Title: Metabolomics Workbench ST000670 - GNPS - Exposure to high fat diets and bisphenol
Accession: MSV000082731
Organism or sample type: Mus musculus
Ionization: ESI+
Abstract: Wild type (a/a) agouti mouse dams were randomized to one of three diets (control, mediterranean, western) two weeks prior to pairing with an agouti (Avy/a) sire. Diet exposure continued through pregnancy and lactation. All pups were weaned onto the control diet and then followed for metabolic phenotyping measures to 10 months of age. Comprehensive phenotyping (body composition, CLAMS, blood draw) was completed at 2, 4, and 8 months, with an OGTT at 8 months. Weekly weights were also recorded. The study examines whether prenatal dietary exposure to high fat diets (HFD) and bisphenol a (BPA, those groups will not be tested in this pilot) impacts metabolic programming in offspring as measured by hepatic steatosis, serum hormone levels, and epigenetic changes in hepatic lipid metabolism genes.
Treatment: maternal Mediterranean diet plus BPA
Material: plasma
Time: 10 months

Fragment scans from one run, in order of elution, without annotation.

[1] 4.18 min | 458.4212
88.1127 814
147.0620 131
191.0563 90
241.1773 76
256.2646 79
259.1862 319
326.3444 999
357.2750 124
371.2430 309
371.2701 38
371.3187 713
398.3414 59
416.3024 214
458.4189 273

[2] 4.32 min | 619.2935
397.3660 34
543.3397 424
562.4177 57
580.4329 551
589.2858 72
602.4150 999
619.2935 397

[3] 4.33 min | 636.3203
177.0906 73
563.2388 44
569.3558 150
589.2833 106
619.2943 999
628.4323 339
628.4708 299
636.3233 115

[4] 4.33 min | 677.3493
558.1639 31
569.3550 47
589.2861 116
616.1755 76
617.1782 999
619.2940 792
628.4346 72
628.4700 56
636.3214 54
636.4448 41
677.3472 147

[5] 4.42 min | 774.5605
184.0727 260
647.5104 59
756.5516 701
774.5565 999

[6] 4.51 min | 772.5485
184.0726 166
303.3050 54
321.3155 80
338.3419 319
435.3464 16
561.5234 11
616.1722 12
675.6752 35
772.5475 999

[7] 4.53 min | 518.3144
338.3427 64
360.3228 999
383.3278 357
383.3984 202
518.3112 123

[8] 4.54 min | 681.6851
184.0727 35
344.3499 999
673.5249 123
681.6810 256

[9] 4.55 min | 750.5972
360.3233 869
413.2655 999
697.6523 78
750.5958 186

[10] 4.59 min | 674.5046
184.0725 999
185.0761 155
321.3136 40
338.3412 427
614.1794 373
616.1719 48
656.5141 37

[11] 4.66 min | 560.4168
88.1132 170
249.0675 81
305.1286 205
361.1928 612
417.2564 435
467.2447 87
473.3177 999
490.3482 64
560.4212 441

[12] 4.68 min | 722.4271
102.1288 225
509.1859 21
565.2451 16
621.3097 295
643.2910 439
722.4291 999

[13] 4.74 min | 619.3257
184.0709 200
397.3764 54
411.3799 38
453.1219 59
509.1815 224
565.2422 217
569.2431 45
576.4372 113
594.4448 999

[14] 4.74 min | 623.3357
223.0508 148
224.0541 119
272.2090 89
279.1136 96
280.1167 138
281.1208 76
335.1770 77
336.1806 128
337.1839 86
453.1199 65
454.1252 175
455.1268 203
509.1838 126
510.1872 513
511.1904 999
566.2494 212
567.2524 878
594.4440 201

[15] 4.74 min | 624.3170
223.0504 121
224.0539 95
225.0576 48
273.2116 36
279.1130 48
280.1184 67
281.1199 39
336.1796 39
337.1840 38
454.1254 133
455.1272 143
510.1866 219
511.1897 481
512.1931 107
566.2495 53
567.2522 229
568.2541 122
624.3168 999

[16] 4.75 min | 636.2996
223.0506 48
224.0536 42
280.1172 45
336.1788 32
337.1816 33
435.1626 39
454.1276 50
455.1270 99
456.1335 45
510.1902 97
511.1899 224
512.1912 138
567.2498 105
568.2542 125
623.3130 400
624.3174 999

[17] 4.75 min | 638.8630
215.1428 38
223.0518 117
271.2056 92
272.2090 43
279.1144 131
280.1180 43
335.1774 154
336.1808 73
397.0599 43
453.1220 195
454.1263 90
509.1831 609
510.1873 293
565.2463 392
566.2502 351
621.3069 693
622.3111 999
623.9365 34

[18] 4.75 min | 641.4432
223.0515 53
279.1136 43
453.1213 69
454.1262 60
509.1834 108
510.1861 139
511.1906 68
512.1927 97
566.2497 33
567.2518 34
568.2554 106
622.3122 84
623.3145 37
624.3193 999

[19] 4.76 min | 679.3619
59.0629 103
621.3087 17
624.3181 12
644.2936 144
659.2642 96
677.1818 5
679.3624 999

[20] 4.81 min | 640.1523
454.1253 33
455.1280 36
510.1880 113
511.1910 186
566.2499 54
567.2534 171
622.3133 111
623.3146 999

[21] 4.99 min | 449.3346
59.0620 388
149.0232 999
167.0336 84
279.1575 74
391.2836 272
449.3374 187

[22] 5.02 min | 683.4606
59.0622 107
385.2977 59
458.4210 39
478.3905 121
505.3485 60
510.1827 23
610.2668 33
623.3128 114
623.3460 36
623.4577 34
625.3188 25
625.4080 696
642.4344 269
642.5103 34
643.2852 90
683.4628 999

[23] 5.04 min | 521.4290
59.0626 247
147.0204 50
149.0233 627
167.0315 133
184.0709 83
191.0692 70
209.0771 46
275.1631 46
279.1611 93
284.2924 50
354.3723 999
391.2821 787
417.1514 174
419.3118 142
436.3426 986
436.3887 47
478.3259 35
521.4309 515

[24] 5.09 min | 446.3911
139.0760 101
164.1058 41
165.0902 63
193.0911 40
202.1240 38
290.2929 49
301.1427 64
308.3019 58
352.3530 45
383.3269 104
413.2649 999
413.3639 49
417.3722 39
418.3730 58
428.3851 908
441.2977 168
441.3146 40
441.4708 51

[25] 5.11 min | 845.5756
179.1070 13
184.0727 33
219.1723 27
413.2663 12
485.3598 163
517.3493 287
517.4504 12
632.3317 11
688.3956 10
785.4507 12
827.5673 12
845.5782 999

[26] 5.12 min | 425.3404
149.0233 734
153.0527 358
167.0339 73
275.1591 93
357.0947 53
419.1618 288
419.2803 173
419.3179 288
419.3446 634
419.3656 86
425.3356 999

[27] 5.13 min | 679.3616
59.0622 59
184.0733 623
616.1743 43
675.4244 44
675.5439 999
679.3643 361

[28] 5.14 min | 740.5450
88.1135 83
184.0728 347
616.1766 40
619.1810 57
675.4406 62
675.5423 999
679.3601 686
681.4465 34
697.5269 36
717.5497 784
717.6138 62
740.5411 833

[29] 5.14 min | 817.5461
163.1121 61
184.0740 39
219.1741 114
470.2275 30
526.2899 22
576.2687 121
632.3337 181
675.5428 52
679.3698 41
688.3934 470
717.5538 48
740.4163 24
740.5393 103
740.6192 16
744.4596 132
800.5189 45
817.5543 999

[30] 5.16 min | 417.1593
57.0718 15
57.0868 39
147.0183 16
147.1172 149
149.0229 130
149.0504 87
215.1428 38
223.0522 67
229.0009 68
305.0354 34
335.1771 47
361.0926 74
361.1138 37
417.1567 999

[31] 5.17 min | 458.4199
57.0717 5
98.0957 6
156.1372 33
174.1478 114
279.1176 7
325.3095 144
361.0941 6
417.1590 64
433.3287 23
433.3521 12
440.4044 21
458.4190 999

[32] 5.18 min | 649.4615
227.1277 55
327.2515 133
355.2626 47
356.2684 69
371.2417 60
373.2735 91
374.2765 80
391.2823 67
392.2879 119
439.3778 83
483.3703 158
488.3951 74
493.3501 348
505.3468 32
609.4713 111
644.2966 184
644.5075 222
649.4631 999

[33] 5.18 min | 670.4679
119.0844 49
327.2554 49
356.2655 93
373.2775 57
374.2737 84
385.2949 71
391.2831 99
392.2880 101
439.3772 45
493.3545 185
505.3548 44
519.3639 55
644.2904 62
644.5149 44
649.4642 999
649.5638 54
653.4238 45
670.4636 92

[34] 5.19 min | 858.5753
514.4604 284
638.4488 399
649.4627 39
673.5219 75
697.5245 999
800.5772 32

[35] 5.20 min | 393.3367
57.0735 70
71.0868 127
113.1341 62
121.0295 38
149.0229 763
150.0261 683
151.0268 592
167.0326 180
168.0382 192
169.0398 106
281.1649 246
353.1865 65
353.2408 87
353.3347 44
353.3602 999
393.3340 916

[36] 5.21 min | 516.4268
149.0218 39
229.0119 76
251.0480 93
363.1703 69
391.2847 158
393.3355 44
417.1582 279
436.3383 306
436.3619 46
445.3761 94
458.4191 209
475.2892 152
487.2362 182
487.3660 71
487.3986 49
492.3326 37
492.3899 136
516.4248 999

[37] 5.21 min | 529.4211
59.0632 623
355.2860 125
363.1700 117
391.2845 219
417.1560 313
417.1827 39
436.3380 99
458.4058 61
458.4214 192
481.3663 83
487.2285 122
487.2864 42
492.3748 42
492.4107 126
516.3739 43
516.4033 86
516.4278 999
529.4167 500

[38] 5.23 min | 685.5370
319.2418 52
337.2523 93
355.2607 446
373.2744 366
391.2861 386
571.3721 566
590.4526 150
608.4612 668
630.4448 999
631.5481 38
644.2999 184
648.4623 86
648.5495 43
648.5701 69
685.5394 206

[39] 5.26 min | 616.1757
149.0222 151
167.0327 36
181.0521 8
191.0736 6
209.0804 17
279.1620 65
327.2590 18
328.2568 45
329.2658 11
383.3390 12
391.2848 157
490.3858 31
490.4095 37
557.1606 179
557.2024 9
616.1757 999

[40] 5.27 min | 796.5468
184.0725 33
540.4747 278
664.4651 356
723.5402 999
796.5466 307

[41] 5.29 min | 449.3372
59.0625 397
301.1377 85
350.3379 36
352.3545 160
368.3781 42
413.2652 999
413.3845 73
449.3399 249

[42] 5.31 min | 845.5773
184.0731 122
219.1749 35
564.3391 45
806.5641 95
822.5009 248
824.5754 999
845.5748 795

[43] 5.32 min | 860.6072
219.1752 62
518.4951 54
564.3396 50
680.5399 33
806.5678 67
822.5007 101
824.5183 68
824.5775 440
842.6021 55
845.5752 999

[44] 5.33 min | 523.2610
53.0470 34
107.0477 49
107.0604 28
115.0531 38
117.0713 27
121.0664 34
129.0721 26
131.0522 61
131.0852 170
133.0652 29
144.0540 30
145.0659 30
159.0217 102
159.0806 748
215.0838 127
253.1221 107
429.2180 26
523.2618 999

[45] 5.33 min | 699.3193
119.0852 52
297.0822 31
299.0609 47
339.2879 158
355.0684 48
373.0807 43
523.2561 191
612.1496 38
612.1698 37
612.4839 61
625.5196 999
625.5852 34
657.1799 62
682.4023 58

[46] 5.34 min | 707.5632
184.0729 27
265.2576 14
299.0561 15
339.2907 48
355.0670 26
518.5002 16
522.1303 24
523.2551 78
524.5051 106
612.1608 26
625.5190 365
648.4909 172
657.1677 102
699.1762 37
699.5028 136
699.5477 62
705.2631 19
707.5635 999

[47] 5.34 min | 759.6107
184.0730 395
524.4985 83
618.4595 36
625.5203 96
648.4943 141
701.5573 999
707.5662 401

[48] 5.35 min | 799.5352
184.0727 134
219.1742 37
391.2871 29
392.2868 28
701.5588 54
772.5478 796
781.5619 25
799.5285 999

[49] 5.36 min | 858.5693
59.0622 78
184.0725 33
673.5214 29
772.5474 169
799.5282 890
800.5828 48
858.5693 999

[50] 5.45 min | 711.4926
59.0625 51
184.0733 117
528.4741 17
652.4625 24
701.5566 248
711.4937 999

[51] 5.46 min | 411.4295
177.1644 42
220.9797 35
332.3460 43
353.2671 45
367.2039 46
367.3365 30
367.3771 515
367.4089 61
371.3202 92
388.2151 63
388.3570 999
411.4313 313

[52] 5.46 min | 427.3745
57.0740 37
88.1115 38
88.1178 46
203.1259 251
332.3453 89
352.3564 152
367.3701 513
367.4136 124
371.3046 94
388.3297 96
388.3560 999
411.4326 488

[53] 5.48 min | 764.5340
469.3643 390
575.5026 999
740.5405 459
747.5150 111
764.5417 231

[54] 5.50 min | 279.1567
88.1138 106
98.9762 622
116.9915 122
121.0262 116
134.9939 164
149.0231 999
153.0059 87
158.9988 156
173.0533 107
177.0081 250
177.0406 285
195.0182 488
195.0490 261
195.0567 96
201.0449 110
205.0915 294
219.0551 429
237.0596 234

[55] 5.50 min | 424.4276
59.0633 962
139.1601 153
149.0231 397
195.0162 409
195.0536 136
209.0793 188
219.0574 601
237.0616 300
239.1470 327
250.2530 412
279.0927 931
364.2587 310
364.7558 248
373.7609 377
407.3398 394
419.3285 266
419.3503 999
419.3764 466

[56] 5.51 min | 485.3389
59.0606 195
59.0677 37
59.0776 60
149.0208 102
165.0893 76
173.0591 63
307.1918 42
429.3711 830
431.3455 224
431.3811 224
433.3562 149
447.3451 757
447.3763 392
461.3575 77
467.3442 155
478.3842 431
478.4576 52
485.3457 999

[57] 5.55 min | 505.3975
59.0626 486
149.0229 662
167.0322 108
181.0392 60
209.0761 32
261.1488 72
279.1581 104
301.1481 67
391.2850 729
413.2645 999
436.3429 506
445.3654 35
505.3990 381

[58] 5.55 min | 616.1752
149.0230 19
191.0735 8
279.1575 46
369.3408 21
391.2814 144
396.2699 15
413.2676 204
436.3152 8
436.3388 79
436.3604 44
498.1474 12
498.1696 12
505.3634 21
505.4015 84
505.4404 82
557.1617 104
557.1996 17
616.1737 999

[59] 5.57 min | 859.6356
184.0739 305
413.2670 118
804.5541 999
859.6394 54

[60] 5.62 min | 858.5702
184.0733 100
730.5334 232
774.5613 999
776.5122 47
858.5822 198

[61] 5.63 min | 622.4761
104.1069 22
184.0731 280
506.3510 25
506.3770 16
510.1888 16
510.2145 23
524.3690 491
604.4639 60
604.4855 37
622.4788 999

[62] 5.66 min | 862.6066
184.0728 113
219.1749 32
804.5512 877
829.5817 999
862.6028 236

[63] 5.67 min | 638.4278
88.1122 96
327.0775 125
383.1402 304
439.2029 804
453.1227 40
495.2622 495
509.1797 89
551.3274 999
565.2441 82
568.3412 38
568.3599 52
621.3070 355
638.4279 307

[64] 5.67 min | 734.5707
184.0728 372
282.2784 68
495.2633 30
536.5016 63
551.3288 55
554.5122 359
572.5234 938
621.3130 37
719.5667 999
734.5715 710

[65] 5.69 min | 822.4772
184.0723 98
806.5374 999
822.4781 566

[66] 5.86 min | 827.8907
184.0724 429
185.0753 32
645.4829 138
769.4727 122
792.5507 999
806.5635 230
807.5682 265
808.5737 72
809.5845 239

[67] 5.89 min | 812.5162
124.9994 34
184.0727 847
627.5318 142
671.4996 174
806.5656 999

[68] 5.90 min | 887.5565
341.3046 78
603.5323 768
627.5327 999
833.5800 96
863.5616 102
880.5847 100
887.5600 221

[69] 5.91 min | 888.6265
184.0718 105
341.3054 113
342.3074 39
627.5307 999
628.5356 939
830.5671 828
888.6145 153

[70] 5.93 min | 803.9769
184.0730 999
621.4826 107
745.4770 116
756.5521 762
782.5673 222
783.5693 268
784.5728 105

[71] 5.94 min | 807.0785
124.9996 53
184.0729 999
185.0755 148
804.9832 63

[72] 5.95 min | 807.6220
124.9996 52
184.0730 999
184.9603 47
185.0757 290
804.9843 143

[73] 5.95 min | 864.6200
184.0729 264
185.0759 32
806.5673 999
807.5710 208
864.6203 197

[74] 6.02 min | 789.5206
184.0731 340
185.0765 100
186.0777 38
502.3266 31
603.5323 31
647.5009 39
648.5044 531
784.5732 999
789.5253 917
